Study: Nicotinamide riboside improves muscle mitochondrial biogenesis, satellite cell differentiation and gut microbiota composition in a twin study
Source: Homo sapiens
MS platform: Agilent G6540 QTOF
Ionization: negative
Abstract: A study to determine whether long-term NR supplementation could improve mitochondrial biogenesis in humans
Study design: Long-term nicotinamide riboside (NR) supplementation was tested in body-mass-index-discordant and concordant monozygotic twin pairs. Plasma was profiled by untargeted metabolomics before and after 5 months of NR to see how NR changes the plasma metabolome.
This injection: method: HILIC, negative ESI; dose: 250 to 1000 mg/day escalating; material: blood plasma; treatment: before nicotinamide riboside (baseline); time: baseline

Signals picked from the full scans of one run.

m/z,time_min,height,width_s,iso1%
1138.493,3.17,1.1e3,4,-
466.803,3.17,9.9e2,6,-
1140.494,3.17,8.4e2,4,-
1052.534,3.18,1.3e3,5,67
1136.495,3.18,9.7e2,5,83
1011.554,3.18,8.5e2,4,68
1222.455,3.19,1.1e3,4,-
129.963,3.19,9.8e2,5,-
382.842,3.20,1.1e3,6,-
550.766,3.21,1.3e3,6,-
120.928,3.24,1.1e3,3,-
68.996,3.25,1.3e3,4,-
244.987,3.26,9.6e2,4,-
451.004,3.26,9.0e2,9,-
294.990,3.26,8.6e2,6,-
550.997,3.26,8.3e2,4,-
1006.073,3.27,1.1e3,4,-
1008.072,3.27,1.1e3,3,-
306.998,3.27,8.5e2,5,-
436.992,3.35,9.6e2,5,-
558.488,3.36,1.3e3,15,-
184.832,3.36,1.1e3,11,-
558.996,3.36,9.1e2,12,-
538.993,3.36,8.9e2,4,-
487.000,3.37,1.2e3,15,-
374.995,3.37,1.1e3,6,-
633.001,3.37,1.1e3,17,-
560.998,3.37,9.7e2,39,-
552.999,3.37,9.6e2,26,-
260.761,3.37,9.1e2,13,-
818.997,3.37,8.4e2,10,-
510.994,3.37,8.4e2,4,-
330.994,3.37,8.3e2,6,-
326.992,3.38,1.3e3,4,-
336.995,3.38,1.2e3,6,-
352.992,3.38,1.1e3,4,-
630.423,3.38,1.0e3,12,-
684.998,3.38,9.7e2,35,-
256.767,3.38,9.6e2,12,-
592.996,3.38,9.6e2,9,-
472.993,3.38,9.5e2,9,-
671.001,3.38,9.4e2,18,-
192.990,3.38,9.3e2,11,-
594.995,3.38,9.2e2,11,-
704.357,3.38,8.9e2,12,-
847.008,3.38,8.6e2,4,-
956.994,3.38,8.4e2,15,-
658.999,3.38,8.4e2,9,-
262.993,3.39,1.2e3,21,-
336.991,3.39,1.1e3,21,-
544.993,3.39,1.0e3,7,-
474.991,3.39,1.0e3,23,-
705.002,3.39,9.9e2,29,-
364.990,3.39,9.6e2,5,-
388.997,3.39,9.4e2,14,-
438.993,3.39,9.4e2,13,-
415.002,3.39,9.4e2,6,-
252.991,3.39,9.3e2,5,-
398.996,3.39,9.2e2,3,-
646.996,3.39,9.2e2,3,-
747.004,3.39,8.9e2,12,-
652.994,3.39,8.8e2,12,-
737.001,3.39,8.7e2,18,-
562.989,3.39,8.7e2,4,-
977.013,3.39,8.6e2,4,-
346.992,3.39,8.5e2,6,-
606.992,3.39,8.4e2,7,-
112.896,3.40,1.3e3,13,-
481.002,3.40,1.2e3,16,-
450.995,3.40,1.1e3,16,-
729.001,3.40,1.1e3,9,-
392.988,3.40,1.1e3,8,-
284.997,3.40,1.0e3,26,-
306.998,3.40,1.0e3,6,-
442.995,3.40,1.0e3,18,-
1008.071,3.40,1.0e3,10,-
582.996,3.40,1.0e3,21,-
474.999,3.40,1.0e3,7,-
565.005,3.40,1.0e3,7,-
348.999,3.40,9.7e2,4,-
554.497,3.40,9.5e2,9,98
724.998,3.40,9.5e2,4,-
259.000,3.40,9.2e2,5,-
855.009,3.40,8.9e2,6,-
708.350,3.40,8.4e2,10,-
428.991,3.40,8.3e2,9,-
548.999,3.41,1.3e3,36,-
532.997,3.41,1.3e3,6,-
598.993,3.41,1.2e3,7,-
394.990,3.41,1.2e3,7,-
556.491,3.41,1.2e3,14,-
482.559,3.41,1.2e3,13,-
534.999,3.41,1.1e3,5,-
490.995,3.41,1.1e3,13,-
666.998,3.41,1.1e3,7,-
566.997,3.41,1.1e3,14,-
697.001,3.41,1.1e3,9,-
382.999,3.41,1.1e3,16,-
366.998,3.41,1.1e3,6,-
541.001,3.41,1.0e3,6,-
322.994,3.41,1.0e3,16,-
298.996,3.41,1.0e3,29,-
412.997,3.41,1.0e3,9,-
467.001,3.41,1.0e3,7,-
706.353,3.41,1.0e3,12,-
597.001,3.41,1.0e3,9,-
687.001,3.41,1.0e3,21,-
711.005,3.41,9.9e2,20,-
629.002,3.41,9.4e2,32,-
405.003,3.41,9.3e2,6,-
835.004,3.41,9.3e2,18,-
632.421,3.41,9.3e2,15,-
721.010,3.41,9.3e2,15,-
739.000,3.41,9.0e2,32,-
602.999,3.41,8.6e2,9,-
675.001,3.41,8.6e2,9,-
334.694,3.42,1.3e3,18,-
294.989,3.42,1.3e3,6,-
587.001,3.42,1.3e3,28,-
480.995,3.42,1.2e3,6,-
318.985,3.42,1.2e3,7,-
274.993,3.42,1.1e3,6,-
160.842,3.42,1.1e3,16,-
547.000,3.42,1.1e3,15,-
432.999,3.42,1.1e3,4,-
312.992,3.42,1.1e3,27,-
745.001,3.42,1.1e3,28,-
580.997,3.42,1.1e3,2,-
424.994,3.42,1.0e3,27,-
681.002,3.42,1.0e3,25,-
677.000,3.42,1.0e3,12,-
362.988,3.42,9.9e2,9,-
649.000,3.42,9.9e2,10,-
608.997,3.42,9.6e2,13,-
717.011,3.42,9.4e2,7,-
478.992,3.42,8.8e2,10,-
795.001,3.42,8.7e2,9,-
767.006,3.42,8.4e2,7,-
752.997,3.42,8.4e2,10,-
426.987,3.42,8.4e2,8,-
530.999,3.43,1.3e3,13,-
476.999,3.43,1.2e3,9,-
448.993,3.43,1.2e3,10,-
601.000,3.43,1.2e3,28,-
623.000,3.43,1.1e3,12,-
594.997,3.43,1.1e3,30,-
296.997,3.43,1.1e3,7,-
504.995,3.43,1.0e3,3,-
460.997,3.43,9.9e2,33,-
479.000,3.43,9.7e2,4,-
236.980,3.43,9.7e2,5,-
577.009,3.43,9.6e2,5,-
236.997,3.43,9.2e2,6,-
492.998,3.43,9.2e2,9,-
282.995,3.43,9.1e2,8,-
689.003,3.43,9.0e2,24,-
410.998,3.43,9.0e2,7,-
669.005,3.43,8.8e2,26,-
693.004,3.43,8.6e2,13,-
472.999,3.44,1.3e3,53,-
691.003,3.44,1.2e3,28,-
254.991,3.44,1.1e3,10,-
378.996,3.44,1.1e3,31,-
354.990,3.44,1.1e3,15,-
344.990,3.44,1.1e3,12,-
430.994,3.44,1.0e3,17,-
302.989,3.44,1.0e3,11,-
508.992,3.44,1.0e3,15,-
700.997,3.44,1.0e3,7,-
536.998,3.44,1.0e3,9,-
517.002,3.44,9.9e2,6,-
502.991,3.44,9.1e2,4,-
651.001,3.44,9.1e2,13,-
320.994,3.44,9.1e2,10,-
404.995,3.44,9.1e2,15,-
785.002,3.44,9.0e2,10,-
370.998,3.44,8.8e2,4,-
783.009,3.44,8.6e2,15,-
386.992,3.45,1.2e3,55,-
308.995,3.45,1.1e3,4,-
380.996,3.45,1.1e3,14,-
572.996,3.45,1.1e3,25,-
570.997,3.45,9.3e2,16,-
635.001,3.45,8.9e2,9,-
278.990,3.45,8.6e2,5,-
360.992,3.45,8.5e2,9,-
873.002,3.45,8.3e2,7,-
763.004,3.46,9.9e2,17,-
759.002,3.46,9.7e2,43,-
799.005,3.46,9.7e2,34,-
230.988,3.46,9.0e2,9,-
470.998,3.46,9.0e2,6,-
613.007,3.46,8.6e2,12,-
787.003,3.46,8.3e2,13,-
454.998,3.47,1.2e3,14,-
464.998,3.47,1.2e3,18,-
162.839,3.47,1.1e3,9,-
340.998,3.47,1.1e3,13,-
346.997,3.47,1.1e3,15,-
605.001,3.47,1.1e3,15,-
